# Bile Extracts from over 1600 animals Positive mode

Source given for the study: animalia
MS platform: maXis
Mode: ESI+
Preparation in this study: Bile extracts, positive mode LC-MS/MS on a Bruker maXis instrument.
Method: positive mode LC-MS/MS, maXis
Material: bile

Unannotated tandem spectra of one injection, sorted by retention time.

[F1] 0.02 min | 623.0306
mz,intensity
623.0332,999
558.0173,348
541.0111,116
540.0063,957
478.9815,50
477.9908,401
475.9944,258
457.9856,65
455.9877,196
415.9754,135
413.9745,165
393.9695,233
373.9649,54
353.9515,55
351.9595,71
331.9547,114
291.9393,44
290.9252,68
289.9436,65
287.9481,54
269.9397,57
125.9858,43

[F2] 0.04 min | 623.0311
mz,intensity
623.0325,974
558.0150,302
541.0089,113
540.0054,999
477.9888,427
475.9956,267
457.9765,68
455.9836,197
415.9724,151
413.9729,162
395.9579,47
393.9698,229
373.9616,55
353.9525,72
352.9431,42
351.9555,76
349.9662,42
333.9521,53
331.9549,147
291.9375,41
289.9431,59
125.9872,41

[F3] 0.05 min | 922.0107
mz,intensity
922.0158,999
789.9711,60
789.7824,26
316.0357,27

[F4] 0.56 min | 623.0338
mz,intensity
623.0317,980
558.0163,369
541.0099,127
540.0056,999
478.9797,65
477.9897,354
475.9918,219
457.9817,83
455.9872,205
415.9720,155
413.9756,134
393.9726,186
373.9644,53
371.9662,42
353.9502,49
351.9625,76
331.9530,110
309.9473,41
291.9353,41
290.9272,46
289.9428,71
269.9361,54

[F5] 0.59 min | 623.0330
mz,intensity
623.0317,996
558.0188,347
541.0119,139
540.0057,999
478.9883,50
477.9887,399
475.9939,253
457.9858,76
455.9850,190
415.9714,162
413.9761,149
393.9700,211
373.9636,49
353.9542,54
351.9561,63
331.9533,122
291.9345,53
290.9259,57
289.9437,70
269.9317,44
245.9359,45
125.9870,62

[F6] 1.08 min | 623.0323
mz,intensity
623.0313,899
559.0218,43
558.0178,288
541.0121,118
540.0057,999
478.9861,49
477.9901,373
475.9938,229
457.9831,51
455.9868,181
415.9724,122
413.9753,120
395.9657,39
393.9710,221
373.9636,47
353.9579,49
351.9574,87
331.9523,114
291.9411,48
290.9314,39
289.9402,67
287.9460,39

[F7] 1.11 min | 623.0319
mz,intensity
623.0329,950
559.0227,48
558.0183,286
541.0094,131
540.0045,999
478.9837,49
477.9898,374
475.9936,222
455.9904,201
415.9693,129
413.9769,174
395.9644,49
393.9700,214
373.9642,48
353.9543,62
351.9582,105
331.9506,134
311.9480,47
290.9251,57
289.9412,69
287.9430,47
269.9336,48

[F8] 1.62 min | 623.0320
mz,intensity
623.0311,885
558.0155,298
541.0088,129
540.0059,999
478.9879,64
477.9880,395
475.9921,228
457.9796,60
455.9875,209
415.9719,137
413.9763,137
395.9636,41
393.9688,222
373.9692,44
353.9555,58
351.9568,73
333.9397,39
331.9537,116
329.9554,45
311.9392,38
289.9397,86
269.9361,50

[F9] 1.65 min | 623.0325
mz,intensity
623.0324,999
559.0210,48
558.0178,356
541.0073,104
540.0059,990
478.9802,48
477.9894,411
475.9957,231
457.9856,77
455.9876,215
415.9752,153
413.9793,133
393.9663,276
353.9549,59
351.9584,98
333.9457,45
331.9547,125
329.9605,43
290.9234,68
289.9445,73
269.9416,46
125.9884,44

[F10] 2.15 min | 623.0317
mz,intensity
623.0314,905
558.0180,296
541.0113,118
540.0059,999
478.9902,60
477.9885,391
475.9908,249
457.9834,69
455.9880,185
415.9742,163
413.9762,116
395.9711,40
393.9706,257
373.9629,45
351.9610,67
333.9511,46
331.9524,104
311.9488,41
290.9290,43
289.9406,67
287.9489,48
204.9736,42

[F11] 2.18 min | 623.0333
mz,intensity
623.0303,795
559.0240,44
558.0167,301
541.0119,149
540.0065,999
478.9872,48
477.9882,318
475.9937,197
457.9796,64
455.9851,191
415.9715,118
413.9778,153
393.9689,205
353.9554,67
351.9579,78
349.9619,47
331.9536,119
329.9542,39
290.9273,41
289.9406,64
287.9474,50
269.9311,48

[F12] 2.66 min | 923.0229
mz,intensity
923.0182,168
303.0640,68
302.0683,161
301.0690,999

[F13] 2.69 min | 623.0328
mz,intensity
623.0319,849
602.0203,42
558.0180,282
541.0031,130
540.0056,999
478.9931,42
477.9882,375
475.9932,209
457.9860,85
455.9865,202
416.9610,42
415.9717,132
413.9759,135
395.9637,51
393.9708,215
373.9625,55
351.9591,76
333.9460,41
331.9481,89
329.9538,39
291.9387,54
287.9459,44

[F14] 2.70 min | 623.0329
mz,intensity
623.0318,784
558.0169,306
541.0070,129
540.0063,999
477.9904,363
475.9950,231
457.9817,76
455.9886,179
415.9734,135
413.9763,173
395.9621,49
393.9716,262
391.9692,41
353.9545,47
351.9580,100
331.9569,118
311.9442,46
292.9216,45
291.9341,43
290.9274,43
289.9420,63
204.9713,47

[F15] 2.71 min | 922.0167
mz,intensity
922.0101,999
789.9931,29
735.8902,29
504.9977,38
411.9299,29
323.0471,30
303.0729,46
302.0730,124
302.0169,35
301.2154,29
301.1348,30
301.0682,715
300.9966,32

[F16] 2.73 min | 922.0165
mz,intensity
922.0146,999
789.9830,50
751.9374,31
303.0664,38
302.0708,60
301.0677,326

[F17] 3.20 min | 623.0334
mz,intensity
623.0325,991
558.0152,338
541.0112,150
540.0057,999
478.9872,48
477.9890,371
475.9930,216
457.9814,66
455.9853,158
415.9738,168
413.9792,148
395.9644,58
393.9687,226
373.9637,47
351.9619,118
333.9509,58
331.9566,103
291.9361,47
289.9439,93
287.9459,54
269.9379,49
125.9856,49

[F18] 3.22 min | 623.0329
mz,intensity
623.0322,995
559.0182,61
558.0149,291
541.0125,124
540.0068,999
478.9863,52
477.9881,380
475.9929,269
457.9844,89
455.9872,242
415.9706,150
413.9782,154
395.9658,51
393.9702,216
391.9765,46
353.9531,56
351.9621,90
331.9514,124
291.9324,47
289.9377,97
287.9434,45
125.9877,47

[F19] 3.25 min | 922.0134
mz,intensity
922.0173,999
789.9867,38
691.5138,25
677.9701,32
644.0201,37
622.0247,29
565.9155,25
432.8414,26
429.1788,26
364.8542,25
301.0524,26

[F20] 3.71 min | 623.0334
mz,intensity
623.0327,916
558.0190,315
541.0016,106
540.0048,999
477.9903,411
475.9929,224
457.9767,84
455.9829,202
415.9729,149
413.9756,150
393.9691,211
353.9529,64
352.9434,41
351.9605,99
333.9507,44
331.9510,149
329.9587,52
309.9533,46
291.9388,55
290.9243,54
289.9413,63
269.9361,48

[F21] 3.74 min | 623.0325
mz,intensity
623.0314,999
559.0197,49
558.0149,378
541.0103,135
540.0067,997
478.9866,57
477.9888,433
475.9936,266
457.9775,65
455.9847,192
415.9690,112
414.9629,43
413.9760,151
395.9713,50
393.9678,227
353.9551,49
351.9606,91
331.9507,139
329.9538,49
291.9372,49
289.9423,79
269.9403,48

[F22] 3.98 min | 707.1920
mz,intensity
707.1868,999
648.1539,56
645.9500,37
645.0231,46
644.0001,224
643.8719,74
598.9585,44
410.1225,37
327.1304,61
269.9745,45
175.0240,45

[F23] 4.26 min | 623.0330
mz,intensity
623.0324,927
559.0215,39
558.0183,267
541.0111,142
540.0068,999
478.9868,53
477.9876,397
475.9888,196
457.9816,66
455.9862,186
415.9750,166
413.9779,162
393.9707,226
373.9613,46
353.9499,56
351.9581,75
331.9533,108
329.9567,41
290.9208,51
289.9433,81
287.9454,38
269.9369,42

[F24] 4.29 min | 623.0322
mz,intensity
623.0321,919
558.0172,308
541.0000,87
540.0040,999
478.9904,50
477.9863,397
475.9940,218
457.9855,74
455.9864,209
415.9735,170
413.9783,160
395.9579,49
393.9714,204
373.9606,47
353.9546,54
351.9588,110
349.9640,53
331.9538,122
329.9557,57
290.9265,43
289.9413,95
269.9365,47

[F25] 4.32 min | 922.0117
mz,intensity
922.0198,999
650.6961,45
634.2145,43
612.1899,55
560.2775,55
560.2354,108

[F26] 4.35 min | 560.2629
mz,intensity
560.2626,999
558.2505,32
555.1946,28
554.2374,27
544.2630,17
524.1982,31
506.2085,27
504.2101,19
369.9489,18
337.2574,25
271.1979,19
150.0027,19

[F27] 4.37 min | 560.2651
mz,intensity
560.2614,999
558.2542,17
558.2104,17
557.2217,13
554.2422,31
539.2354,13
525.2401,14
524.2340,22
522.2070,13
486.1856,13
484.2515,17
410.9283,13
338.2549,16
337.2452,17
291.0151,14
241.9822,19
133.0900,15

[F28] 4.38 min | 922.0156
mz,intensity
922.0097,999
846.1326,34
789.9769,33
789.9171,40
561.2488,55
560.2647,102
560.2398,90
560.1888,73
556.2426,35

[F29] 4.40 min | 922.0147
mz,intensity
922.0219,999
789.9698,33
789.8332,35
644.0092,31
562.2660,48
561.2714,82
560.2692,107
560.2048,76
560.1647,35
539.2798,31
258.0981,32

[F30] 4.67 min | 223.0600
mz,intensity
209.0136,559
208.9888,517
207.0191,999
191.0018,768
171.0104,601

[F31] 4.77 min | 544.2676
mz,intensity
544.2693,999
542.2532,65
277.1554,44
263.1544,48

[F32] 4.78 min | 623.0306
mz,intensity
623.0325,969
559.0140,51
558.0162,397
541.0075,123
540.0056,999
478.9781,65
477.9889,414
475.9923,226
457.9821,82
455.9790,183
415.9684,140
414.9613,44
413.9741,132
393.9691,263
373.9542,43
353.9540,46
351.9567,91
331.9542,133
329.9548,61
289.9432,89
269.9388,65
125.9846,45

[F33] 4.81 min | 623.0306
mz,intensity
623.0327,899
558.0140,348
541.0061,98
540.0062,999
478.9907,56
477.9889,405
475.9904,181
457.9861,64
455.9850,208
415.9760,147
413.9724,133
393.9683,254
373.9668,45
353.9614,56
351.9563,123
331.9541,125
291.9405,52
290.9240,45
289.9443,89
287.9439,57
245.9368,53
125.9843,47

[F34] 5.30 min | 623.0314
mz,intensity
623.0348,999
558.0196,337
557.9507,50
541.0174,96
540.0046,932
478.9793,56
477.9889,361
475.9935,191
457.9597,57
455.9872,228
415.9690,173
413.9760,139
395.9576,49
393.9679,216
391.9703,63
353.9548,50
351.9525,96
333.9436,45
331.9579,117
311.9437,63
289.9377,108
269.9410,52

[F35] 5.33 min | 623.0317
mz,intensity
623.0289,871
559.0221,48
558.0158,311
541.0053,131
540.0035,999
539.8913,47
477.9863,381
475.9936,298
457.9829,69
455.9871,180
415.9685,142
413.9752,135
395.9649,60
393.9684,241
373.9636,55
351.9590,119
331.9528,119
329.9580,49
290.9243,85
289.9428,86
269.9358,67
204.9728,52

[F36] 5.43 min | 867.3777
mz,intensity
456.1779,38
455.1552,119
454.1677,219
453.1640,999
453.0956,114
453.0666,111
437.1711,53
135.0026,30

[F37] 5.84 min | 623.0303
mz,intensity
623.0274,891
558.0167,333
541.0069,120
540.0049,999
478.9787,64
477.9871,298
476.9927,45
475.9913,257
457.9773,103
455.9878,237
415.9711,147
413.9705,147
393.9718,207
373.9634,78
353.9553,66
351.9630,58
333.9472,64
331.9547,122
311.9418,47
292.9219,45
289.9380,88
269.9341,51

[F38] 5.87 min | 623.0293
mz,intensity
623.0325,999
558.0134,384
541.0050,146
540.0042,992
477.9892,451
475.9925,258
457.9848,70
455.9837,249
416.9590,53
415.9728,189
413.9724,145
395.9645,58
393.9671,242
391.9731,53
353.9554,59
351.9621,107
331.9492,155
329.9594,78
290.9255,77
289.9409,87
248.9776,59
125.9880,65

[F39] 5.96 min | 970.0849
mz,intensity
644.9962,72
644.0067,342
586.7689,32
390.0804,47
367.0189,42
351.0380,32
350.0609,110
349.0550,999
337.1987,32
317.1657,31
249.8336,31
217.0892,35

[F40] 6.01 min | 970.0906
mz,intensity
644.9918,61
644.0089,310
643.9092,62
368.0586,33
367.0769,37
351.0658,60
350.0607,207
349.0587,999

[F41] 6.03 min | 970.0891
mz,intensity
916.6844,35
645.0186,37
644.9553,59
644.0061,363
366.0533,34
351.0573,38
350.0631,154
349.0568,999
320.8776,33
297.8768,32
175.0303,54
134.9995,49

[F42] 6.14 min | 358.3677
mz,intensity
358.3631,999
340.3548,342
136.0678,51
106.0757,74
102.0876,128

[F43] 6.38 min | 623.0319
mz,intensity
623.0332,813
559.0073,57
558.0182,370
541.0122,136
540.0055,999
478.9883,57
477.9823,395
475.9904,215
457.9707,73
455.9871,192
415.9708,169
413.9740,144
393.9705,209
373.9570,72
354.9263,50
353.9539,71
352.9465,64
351.9598,82
331.9554,157
309.9454,51
291.9252,53
289.9444,86

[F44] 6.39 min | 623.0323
mz,intensity
623.0314,860
558.0165,370
541.0112,138
540.0050,999
496.0076,56
477.9888,345
475.9962,279
457.9784,89
455.9898,206
415.9735,181
413.9681,117
411.9750,74
395.9558,91
393.9643,257
373.9678,64
353.9565,65
351.9669,106
331.9492,151
329.9570,51
290.9286,90
289.9411,102
125.9872,78

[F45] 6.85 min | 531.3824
mz,intensity
531.3804,999
200.9518,54
134.9987,104

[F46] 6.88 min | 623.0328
mz,intensity
623.0323,755
558.0170,225
541.0093,175
540.0081,999
478.9915,91
477.9914,303
476.9986,51
475.9948,197
457.9855,89
455.9871,251
415.9713,176
414.9680,48
413.9804,121
395.9662,53
393.9667,183
373.9665,61
351.9569,140
331.9563,135
329.9605,61
290.9250,48
289.9475,70
125.9883,107

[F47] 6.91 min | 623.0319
mz,intensity
623.0354,811
558.0188,322
541.0069,130
540.0099,999
477.9874,349
476.9934,49
475.9884,257
457.9927,50
455.9871,189
415.9670,157
413.9763,225
413.9240,54
395.9650,46
393.9685,245
373.9634,49
333.9498,71
331.9482,93
329.9670,47
309.9544,56
289.9414,112
269.9352,66
125.9874,95

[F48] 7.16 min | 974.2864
mz,intensity
645.0511,41
645.0067,72
644.0247,366
643.9363,49
643.8792,37
531.2255,31
432.1969,39
356.2215,31
355.2686,35
354.2681,288
353.2650,999
314.7855,36
294.9321,40
226.9418,59
193.0119,32
158.9633,39

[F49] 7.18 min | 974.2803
mz,intensity
645.0554,44
644.9722,106
644.0095,313
354.2665,237
353.2628,999
353.1707,52
351.2224,54
349.2079,50
314.9990,57
270.9828,51
252.2588,41
226.9522,106
200.9505,68
176.0347,42
135.0002,99

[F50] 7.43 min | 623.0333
mz,intensity
623.0322,881
558.0208,334
541.0156,102
540.0050,999
539.9333,125
478.9909,61
477.9887,415
475.9937,111
455.9876,274
416.9602,61
415.9720,215
413.9762,143
411.9876,65
393.9704,180
351.9601,98
349.9629,87
331.9453,140
309.9519,62
290.9274,68
289.9442,108
287.9469,74
269.9357,62

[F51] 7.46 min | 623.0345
mz,intensity
623.0320,836
558.0215,331
557.9636,86
540.9977,139
540.0048,999
478.9758,62
477.9872,515
475.9912,274
457.9800,98
455.9789,193
415.9673,184
413.9739,193
395.9637,75
393.9723,273
393.9254,69
353.9395,66
351.9615,91
331.9551,147
289.9446,127
287.9420,59
248.9874,60
247.9383,59

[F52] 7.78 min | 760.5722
mz,intensity
760.5818,53
578.5102,39
420.8909,59
362.9294,54
352.9146,49
226.9489,117
218.9215,37
216.9201,101
200.9402,38
185.0730,45
184.0725,999

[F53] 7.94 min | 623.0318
mz,intensity
623.0303,729
558.0178,411
541.0083,117
540.0097,999
494.0157,64
477.9865,353
475.9972,279
457.9789,76
455.9962,177
415.9782,109
413.9785,186
395.9532,64
394.9737,52
393.9669,293
351.9597,99
333.9430,72
331.9543,201
291.9404,69
290.9162,57
289.9451,78
287.9504,54
226.9514,59

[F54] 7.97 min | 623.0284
mz,intensity
623.0323,785
559.0101,58
558.0177,254
557.9601,116
540.9971,180
540.0066,999
477.9882,351
475.9885,217
457.9807,98
455.9897,200
415.9693,215
413.9766,273
393.9684,263
373.9633,77
371.9740,58
353.9508,58
351.9432,98
331.9523,144
311.9496,60
290.9281,82
287.9429,73
226.9542,64

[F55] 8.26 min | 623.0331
mz,intensity
623.0310,999
558.0131,428
541.0059,207
540.0051,950
539.9271,202
477.9789,330
475.9961,363
475.9567,112
455.9796,215
415.9698,140
413.9634,142
393.9711,313
391.9736,105
373.9675,120
353.9535,128
352.9274,90
351.9565,188
331.9519,159
290.9259,126
247.9247,109
226.9493,122
158.9524,109

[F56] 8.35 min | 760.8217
mz,intensity
575.5040,39
410.8606,31
226.9464,208
218.9226,76
216.9241,119
200.9499,51
185.0760,101
184.0692,999
184.0144,44

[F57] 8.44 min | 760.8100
mz,intensity
753.7203,31
490.9327,30
421.8758,31
394.8722,37
354.9802,34
354.8288,47
352.8915,103
310.9189,40
272.0225,33
226.9476,253
218.9102,61
216.9278,133
216.8982,35
200.9435,72
185.0821,78
185.0596,35
184.8793,59
184.0696,999
184.0165,42

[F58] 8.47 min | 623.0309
mz,intensity
623.0286,999
558.0125,190
540.0088,533
477.9825,346
475.9924,231
455.9943,191
415.9649,85
413.9789,147
395.9566,132
394.9725,78
393.9648,182
331.9502,157
291.9388,92
290.9269,97
289.9470,144
289.8985,94
287.9426,135
226.9460,140
216.9239,112
200.9475,91
184.8875,84
158.9602,101

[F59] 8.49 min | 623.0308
mz,intensity
623.0355,745
558.0200,281
557.9809,121
541.0161,82
540.0047,999
539.9035,84
477.9818,308
475.9945,204
475.9441,84
455.9936,77
415.9736,186
413.9766,146
393.9711,277
391.9728,87
373.9646,74
351.9648,121
331.9557,108
331.9159,76
269.9359,89
226.9470,127
216.9216,114
200.9519,98

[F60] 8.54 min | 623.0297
mz,intensity
623.0288,862
558.0158,253
557.9556,97
541.0118,99
540.0059,999
477.9897,472
475.9906,132
475.9518,86
455.9900,235
415.9647,124
413.9793,211
395.9733,96
393.9687,258
353.9529,79
349.9589,81
331.9535,220
290.9158,95
289.9477,100
226.9504,163
218.9191,96
216.9328,76
158.9619,108

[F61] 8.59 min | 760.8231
mz,intensity
506.0318,32
378.9128,36
353.9203,36
352.9063,82
227.9462,32
226.9481,358
218.9192,39
217.9435,47
216.9165,280
200.9547,154
185.0726,52
184.8807,34
184.0700,999
184.0096,39
176.0564,32
158.9589,55
158.9370,33
149.0129,32
134.9930,40

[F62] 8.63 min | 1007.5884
mz,intensity
977.4794,50
941.5894,210
940.6000,667
940.5478,399
939.5964,999
939.4108,100
738.7898,50
598.8957,49
598.8252,62
498.8565,56
464.8853,62
430.9136,71
394.8241,48
388.8683,52
352.9012,85
270.9776,54
226.9487,230
226.9112,51
218.8995,53
200.9513,130
158.9585,114
135.0006,84

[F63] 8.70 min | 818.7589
mz,intensity
816.5041,34
410.8631,45
373.1074,35
362.9309,33
352.8918,41
344.8447,32
342.8760,43
310.9191,53
310.8968,36
294.8642,34
226.9516,138
216.9202,170
206.9138,41
200.9475,131
190.9174,39
186.0609,33
185.0697,54
184.0707,999
174.9531,57
158.9558,80
134.9995,54
98.9850,47
